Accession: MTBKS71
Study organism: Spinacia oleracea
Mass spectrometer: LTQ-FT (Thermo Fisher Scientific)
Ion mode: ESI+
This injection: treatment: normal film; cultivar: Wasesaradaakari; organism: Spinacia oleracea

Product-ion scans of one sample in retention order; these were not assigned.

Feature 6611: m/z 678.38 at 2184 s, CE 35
213.42=40 243.35=12 300.02=5
337.22=16 352.15=5 387.41=7
406.15=17 440.32=6 462.13=6
537.43=100 620.48=19 643.61=14
650.50=9 660.25=71

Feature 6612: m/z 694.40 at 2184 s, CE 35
364.29=64 482.76=100 546.19=39
564.44=29 678.43=35

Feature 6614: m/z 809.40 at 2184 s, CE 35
261.30=3 362.41=4 379.22=11
396.33=4 413.00=8 521.29=6
569.32=4 663.49=5 679.43=6
680.27=14 681.31=7 697.23=10
698.29=10 721.41=4 735.93=4
763.38=7 764.39=4 780.39=100
781.37=25 790.30=5 791.27=16
792.19=3

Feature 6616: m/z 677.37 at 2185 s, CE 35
338.06=20 438.71=19 659.27=100
660.11=31

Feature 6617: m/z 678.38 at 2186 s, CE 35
243.39=5 285.88=5 383.35=7
423.05=6 430.12=14 489.47=5
504.00=5 532.97=10 537.37=100
628.24=5 659.97=48

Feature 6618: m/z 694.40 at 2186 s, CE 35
347.53=40 431.04=89 487.35=87
595.33=100 676.52=55

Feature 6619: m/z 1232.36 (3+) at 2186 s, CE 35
586.04=8 691.40=10 856.55=20
1003.56=21 1086.48=16 1092.72=37
1212.19=16 1251.75=8 1259.50=8
1300.23=15 1308.19=10 1357.71=16
1366.64=100 1367.64=15 1416.67=17
1431.19=15 1490.20=94 1491.84=9
1581.30=11 1582.67=8 1638.81=29
1776.71=21

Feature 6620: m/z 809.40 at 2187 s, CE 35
240.17=6 379.32=6 395.99=7
410.26=6 509.17=5 535.29=12
552.26=8 625.51=4 663.33=9
679.24=5 680.33=20 697.26=10
698.31=9 707.24=4 721.42=4
763.36=6 764.49=4 780.36=100
781.43=28 790.32=22 791.34=31
792.30=17

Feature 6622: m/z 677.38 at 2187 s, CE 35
279.33=76 466.10=100 522.36=95
660.08=85

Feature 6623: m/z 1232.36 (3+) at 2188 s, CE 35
827.22=19 919.91=23 964.15=20
1077.31=30 1078.37=14 1086.13=43
1092.43=59 1093.42=39 1127.16=24
1183.36=36 1194.02=16 1212.03=69
1366.26=58 1366.91=79 1407.01=35
1415.66=15 1431.19=42 1489.80=100
1492.92=17 1595.97=19 1629.25=71
1638.28=74

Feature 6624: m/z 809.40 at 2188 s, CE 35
436.19=8 492.21=8 529.59=6
566.49=5 567.52=8 623.03=8
680.32=31 681.36=22 697.45=11
698.43=4 722.66=10 749.58=5
763.29=7 764.27=10 773.47=8
774.24=7 780.37=100 781.49=34
786.92=10 790.69=19 791.42=22
792.38=6

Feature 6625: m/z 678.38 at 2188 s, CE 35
257.14=39 338.17=13 351.19=16
411.16=11 516.31=24 519.40=7
537.19=100 580.44=16 629.46=83
645.95=37 650.05=10

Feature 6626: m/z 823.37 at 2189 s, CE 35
396.21=23 405.23=16 423.42=32
451.57=14 469.30=35 553.49=100
567.14=29 597.29=28 677.97=30
681.31=17 686.69=21 701.14=64
703.43=18 729.06=28 739.88=33
743.74=55 746.54=24 759.09=60
759.72=16 765.64=24 777.20=68
787.14=16

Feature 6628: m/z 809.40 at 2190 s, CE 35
362.30=8 379.11=8 396.21=8
449.49=9 462.36=6 481.24=8
509.24=6 551.47=7 583.43=9
664.74=6 678.94=19 680.32=39
681.46=7 697.31=18 736.54=5
738.31=6 764.43=9 774.39=6
780.36=100 781.40=32 790.29=11
791.32=41

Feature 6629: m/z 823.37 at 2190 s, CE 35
423.63=26 441.34=26 451.37=30
463.35=15 466.31=79 529.70=14
538.35=21 540.61=30 548.91=43
573.68=21 576.89=16 645.01=29
682.73=34 701.27=24 703.30=28
709.21=19 722.37=25 729.16=67
733.77=26 759.15=60 777.11=29
805.52=100

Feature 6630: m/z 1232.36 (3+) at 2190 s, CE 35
408.13=11 700.06=8 718.17=7
1047.04=8 1086.94=7 1092.62=38
1150.09=9 1182.86=7 1212.41=22
1251.65=7 1274.29=6 1330.15=7
1358.28=10 1366.49=100 1367.44=12
1431.77=5 1489.07=15 1489.79=99
1546.40=8 1608.34=6 1629.10=7
1638.06=7

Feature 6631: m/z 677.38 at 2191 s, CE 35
345.92=20 369.39=13 407.08=11
469.27=63 480.05=82 545.23=9
546.39=25 551.34=26 593.68=16
627.36=15 645.52=28 659.38=100

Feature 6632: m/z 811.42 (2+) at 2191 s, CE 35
308.21=5 666.04=31 666.94=8
680.04=100 680.91=23 722.57=31
723.49=6 727.63=8 736.32=71
736.98=92 737.86=5 788.11=19
793.48=16 994.36=7 1065.36=13
1066.36=9 1164.50=23 1165.47=27
1166.47=7 1221.51=14 1222.48=14
1223.49=5

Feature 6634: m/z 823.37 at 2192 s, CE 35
279.19=5 285.38=4 381.41=13
404.71=4 413.64=5 426.37=5
469.07=8 553.47=100 628.66=5
675.53=5 685.90=11 693.79=7
701.14=16 725.12=6 728.68=16
744.03=11 761.40=10 772.29=5
776.89=31 786.65=6 799.87=9
805.42=9

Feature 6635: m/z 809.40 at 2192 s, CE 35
242.78=5 379.14=5 380.32=5
466.67=4 492.08=6 552.57=4
566.55=5 664.46=7 665.53=6
678.86=11 680.27=37 681.24=11
697.25=15 698.45=5 735.41=8
748.86=6 764.23=14 780.32=100
781.41=35 790.58=10 791.43=24
792.34=11

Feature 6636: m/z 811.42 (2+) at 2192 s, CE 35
308.28=3 666.07=21 671.19=4
680.01=60 680.87=14 722.59=15
727.28=3 727.96=7 736.53=100
737.42=14 788.11=15 788.97=6
793.03=5 793.87=5 994.36=4
1065.44=9 1066.40=6 1164.47=20
1165.49=13 1166.45=3 1221.46=10
1222.51=8

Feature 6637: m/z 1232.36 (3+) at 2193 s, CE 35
586.37=3 700.07=6 718.22=5
864.97=5 946.04=5 964.02=12
965.15=3 1077.00=12 1092.33=24
1126.73=6 1144.05=3 1183.32=5
1212.09=19 1273.25=4 1318.15=5
1366.42=100 1367.49=11 1416.21=10
1489.03=19 1489.77=60 1638.12=27
1639.12=6

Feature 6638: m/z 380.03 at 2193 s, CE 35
309.93=9 311.05=40 311.96=100

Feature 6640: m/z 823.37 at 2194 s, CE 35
326.12=6 405.58=7 413.47=11
441.23=15 442.86=6 451.45=8
543.60=5 553.33=100 584.78=12
669.37=14 675.58=7 681.48=6
682.77=5 683.54=36 725.72=8
736.54=17 739.12=5 772.53=5
776.79=24 778.74=12 804.24=7
805.19=11

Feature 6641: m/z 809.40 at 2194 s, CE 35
337.74=2 396.19=4 549.33=4
646.35=2 665.07=3 677.69=3
678.88=13 680.22=24 681.36=8
697.45=2 698.28=3 735.51=7
750.17=3 763.41=7 764.44=8
773.67=4 774.39=3 780.36=100
781.46=17 790.45=10 791.39=6
792.32=6

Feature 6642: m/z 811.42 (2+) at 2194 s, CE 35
308.14=4 665.76=15 666.52=12
680.06=68 680.95=11 722.63=20
727.64=7 728.45=3 736.53=100
737.41=22 788.01=16 788.99=4
792.72=3 793.53=9 994.41=4
1065.35=9 1066.46=6 1164.46=20
1165.47=13 1166.50=6 1221.48=11
1222.53=8

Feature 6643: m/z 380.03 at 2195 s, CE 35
310.00=10 311.00=33 311.95=100

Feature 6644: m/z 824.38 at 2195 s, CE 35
301.48=38 335.20=21 355.23=16
389.27=39 392.97=34 432.20=16
434.31=22 458.05=31 479.50=26
497.07=22 561.25=31 570.51=100
575.50=16 617.33=18 639.66=51
693.54=48 730.21=17 733.15=27
736.52=25 780.25=16 788.28=20
812.32=21

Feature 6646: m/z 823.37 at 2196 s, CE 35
333.37=11 396.15=13 405.51=10
407.39=13 413.12=14 451.64=10
469.53=12 537.23=11 548.34=27
553.53=100 562.32=20 635.64=17
657.24=10 659.98=11 661.32=32
669.75=10 690.35=20 700.86=26
748.66=12 777.13=63 778.70=11
804.57=12

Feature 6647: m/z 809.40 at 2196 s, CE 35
396.13=10 464.09=4 535.32=5
552.11=5 569.42=5 603.61=5
652.55=6 679.08=12 679.75=8
680.39=13 681.37=6 697.32=12
698.48=12 735.20=11 762.26=5
774.41=7 780.31=100 781.39=50
787.24=5 790.43=11 791.32=24
792.38=7

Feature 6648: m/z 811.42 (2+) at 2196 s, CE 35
308.14=3 666.02=24 680.04=79
681.00=11 722.32=10 723.05=12
727.67=5 728.52=3 736.56=100
737.35=16 788.10=15 793.11=8
793.82=3 994.32=6 1065.36=9
1066.44=6 1164.41=23 1165.41=15
1166.46=5 1221.47=12 1222.45=10
1223.40=3

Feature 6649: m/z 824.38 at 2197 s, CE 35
290.06=23 370.03=16 428.23=59
475.81=33 554.39=81 605.73=57
639.53=48 666.29=30 675.49=15
703.01=39 727.52=100 737.55=25
764.11=12 777.78=42 781.54=44
782.26=35 783.48=39 789.12=21
807.41=30 808.55=20

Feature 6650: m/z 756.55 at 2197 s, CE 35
334.36=4 413.06=7 422.31=7
441.37=12 445.22=8 449.33=7
478.30=100 491.32=8 495.70=19
496.42=50 500.34=100 571.04=14
573.33=13 625.46=6 658.07=14
696.22=14 712.33=10 724.22=3
738.18=8

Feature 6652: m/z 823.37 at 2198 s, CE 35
405.23=20 423.09=13 450.93=30
548.91=100 553.23=69 609.49=26
622.44=42 674.05=21 677.19=16
677.82=20 682.46=46 683.35=38
701.18=21 728.88=14 738.82=35
776.98=32 792.06=13 793.31=15
800.06=23 801.09=23 805.66=20
813.49=20

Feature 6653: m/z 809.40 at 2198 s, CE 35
240.27=5 396.24=4 414.45=6
492.35=3 535.36=6 549.12=6
579.58=3 664.99=20 678.76=9
679.65=6 680.35=7 681.30=8
697.24=12 698.37=3 735.56=10
764.39=10 780.30=100 781.42=46
790.06=4 790.87=5 791.51=21
792.32=6

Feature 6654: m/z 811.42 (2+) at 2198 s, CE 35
308.24=4 666.08=24 666.91=3
679.99=66 680.91=13 722.28=12
722.94=9 723.61=3 728.00=5
736.54=100 737.43=22 788.13=16
793.53=9 994.35=3 995.37=4
1065.33=9 1066.37=6 1164.44=22
1165.47=13 1166.46=4 1221.45=11
1222.52=8

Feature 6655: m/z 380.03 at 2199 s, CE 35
310.00=8 311.18=41 311.99=100

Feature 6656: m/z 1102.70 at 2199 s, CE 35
339.26=8 372.39=4 391.22=6
485.21=23 486.20=29 487.27=4
504.29=5 505.14=4 536.36=4
607.19=8 608.30=10 647.24=26
648.35=28 665.19=100 666.24=100
873.91=4 892.29=7 893.32=8
971.53=5 1044.21=25 1083.49=9
1084.52=35

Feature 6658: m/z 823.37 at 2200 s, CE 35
466.07=17 496.28=19 553.45=100
600.82=49 609.19=18 639.32=18
642.24=18 676.90=37 679.13=33
686.51=26 690.39=20 691.42=57
700.83=23 727.28=34 729.19=37
747.27=43 777.08=97 786.66=21
796.40=60 804.34=20 807.58=26
808.40=31

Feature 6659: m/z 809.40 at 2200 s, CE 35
335.17=6 379.03=6 396.33=10
414.35=5 449.34=5 481.35=5
646.23=6 656.23=7 664.34=12
665.07=5 680.40=38 681.33=5
697.44=22 698.33=18 735.61=19
756.46=5 764.38=8 780.41=100
781.42=38 790.39=13 791.32=20
792.12=17

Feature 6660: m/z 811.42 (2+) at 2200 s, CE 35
665.78=13 666.51=15 679.82=29
680.54=54 722.24=11 723.25=13
727.66=7 736.55=100 737.42=21
788.07=18 789.01=6 793.43=8
994.46=5 995.52=3 1065.41=8
1066.46=6 1164.49=19 1165.49=16
1166.48=6 1221.49=9 1222.50=11
1223.46=3

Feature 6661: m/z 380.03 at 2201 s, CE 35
310.15=13 311.19=40 311.99=100

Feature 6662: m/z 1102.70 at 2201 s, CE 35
339.15=8 391.16=5 485.25=21
486.24=19 487.21=7 504.18=5
607.20=12 608.32=5 647.26=27
648.30=23 665.23=100 666.23=62
891.44=4 892.31=7 893.32=7
971.58=6 988.32=4 1043.43=9
1044.44=22 1074.58=5 1083.63=14
1084.52=30

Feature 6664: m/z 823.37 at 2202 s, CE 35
302.46=19 413.20=44 433.28=52
450.98=58 502.61=37 510.96=24
553.37=48 593.34=31 649.34=17
677.93=36 681.90=27 691.74=27
694.04=100 703.10=22 728.85=29
741.54=32 746.79=31 758.86=38
763.30=68 767.44=28 775.44=39
777.15=49

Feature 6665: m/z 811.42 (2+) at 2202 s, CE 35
665.85=11 666.46=13 680.08=64
680.92=14 722.65=22 723.61=4
727.57=5 736.52=100 737.41=23
787.74=9 788.50=8 793.09=7
793.87=4 994.31=4 995.36=4
1065.41=11 1066.46=6 1164.47=19
1165.50=14 1166.42=5 1221.48=12
1222.45=7

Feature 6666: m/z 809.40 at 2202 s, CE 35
379.19=4 396.27=5 492.20=4
566.30=6 664.55=7 665.46=3
667.52=3 678.81=18 680.30=25
681.34=8 697.34=8 698.42=14
734.33=3 735.37=6 757.35=4
764.31=3 774.27=4 780.34=100
781.38=30 790.36=13 791.34=17
792.41=7

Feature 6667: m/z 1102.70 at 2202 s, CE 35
339.21=9 391.30=5 485.25=28
486.26=22 487.38=6 504.21=8
514.31=6 607.36=12 608.35=7
647.21=36 648.39=22 665.23=100
666.23=89 891.45=7 892.35=7
893.19=5 971.43=7 989.34=6
1043.42=10 1044.34=24 1083.42=12
1084.50=36

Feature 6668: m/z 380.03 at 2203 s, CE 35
310.14=12 311.17=43 312.00=100

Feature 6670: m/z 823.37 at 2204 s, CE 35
241.38=10 294.46=13 363.16=11
365.28=9 433.40=12 469.39=8
547.00=10 553.41=100 577.87=26
601.84=28 637.63=11 668.16=8
692.84=18 701.11=19 702.65=12
731.16=14 732.46=12 747.24=16
777.24=31 787.48=13 801.14=21
804.08=11

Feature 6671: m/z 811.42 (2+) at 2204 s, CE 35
308.24=4 665.79=14 666.47=16
680.04=69 680.91=15 722.32=9
722.98=11 727.59=7 736.56=100
737.37=21 788.04=16 788.92=4
792.95=5 793.82=7 994.38=5
1065.37=9 1066.44=7 1164.46=21
1165.49=14 1166.58=4 1221.50=10
1222.49=9

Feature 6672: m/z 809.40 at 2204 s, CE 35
396.35=8 464.30=6 492.40=7
664.74=14 678.64=10 679.50=10
680.36=26 681.30=15 691.27=7
697.46=18 698.36=8 735.19=8
764.41=15 765.22=7 771.91=8
780.40=100 781.52=46 786.77=10
790.43=11 791.44=70 792.38=12
793.43=7

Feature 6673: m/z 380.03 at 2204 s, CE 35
310.16=11 311.01=28 311.95=100

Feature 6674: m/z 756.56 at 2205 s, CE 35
419.44=14 441.07=10 478.40=52
496.24=80 500.31=100 578.29=13
623.01=15 665.94=33 694.16=21
737.46=21

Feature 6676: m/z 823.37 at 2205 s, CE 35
393.45=15 422.96=25 547.17=13
548.73=69 553.61=100 583.46=26
596.26=17 605.44=40 609.22=15
665.54=17 682.80=25 703.65=14
747.10=22 758.72=19 759.41=14
771.58=17 777.06=34 779.06=13
788.18=11 790.36=11 791.32=22
804.32=16

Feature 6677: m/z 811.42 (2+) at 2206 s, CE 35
308.27=3 665.81=12 666.50=13
680.08=68 680.94=12 722.58=19
723.49=3 727.59=6 736.54=100
737.39=18 787.80=6 788.55=10
793.27=7 793.98=4 994.40=4
1065.43=10 1066.42=7 1164.39=20
1165.43=14 1166.46=4 1221.45=10
1222.48=8

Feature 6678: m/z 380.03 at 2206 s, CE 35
310.17=10 311.02=23 311.96=100

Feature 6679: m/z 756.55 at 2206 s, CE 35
359.22=11 419.68=16 458.52=33
471.12=18 478.51=31 495.59=16
496.45=100 500.34=53 507.27=19
517.84=8 662.05=13 716.01=15

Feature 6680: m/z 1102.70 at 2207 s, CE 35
339.19=11 485.27=13 486.21=22
487.22=4 504.12=4 514.40=5
607.23=7 608.20=11 647.25=24
648.30=35 665.22=65 666.22=100
746.42=5 835.38=4 892.40=10
893.41=9 971.39=7 989.44=7
1043.35=4 1044.38=30 1083.62=4
1084.64=31

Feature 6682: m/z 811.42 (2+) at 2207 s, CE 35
665.72=11 666.48=16 680.06=73
680.97=11 722.27=7 722.97=16
727.70=5 728.40=3 736.60=100
737.43=18 787.75=6 788.51=13
793.18=11 794.13=4 994.39=6
1065.40=9 1066.39=7 1164.44=20
1165.47=16 1166.47=4 1221.51=9
1222.51=9

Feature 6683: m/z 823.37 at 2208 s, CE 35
324.36=17 407.46=19 543.60=17
550.42=40 553.64=100 566.40=16
618.22=17 650.18=21 660.59=24
661.35=19 677.93=22 693.41=25
694.22=41 729.05=31 733.30=22
736.93=24 747.25=26 751.47=23
756.08=17 763.59=25 789.27=44
805.16=20

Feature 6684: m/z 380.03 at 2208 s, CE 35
310.11=10 311.20=38 311.99=100

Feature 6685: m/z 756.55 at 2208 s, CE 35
441.00=5 478.28=100 491.41=12
493.37=9 496.47=26 500.38=37
511.20=22 517.82=5 518.52=6
573.51=12 583.32=6 601.46=6
640.60=36 720.10=25 724.08=14
738.22=36

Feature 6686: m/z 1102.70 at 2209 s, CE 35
339.18=10 372.21=4 485.23=23
486.23=21 487.30=7 504.24=7
536.35=4 607.25=9 608.29=10
647.23=24 648.36=38 665.20=82
666.20=100 746.33=4 834.24=5
892.36=7 893.29=5 971.41=7
1043.18=5 1044.31=23 1083.64=10
1084.47=35
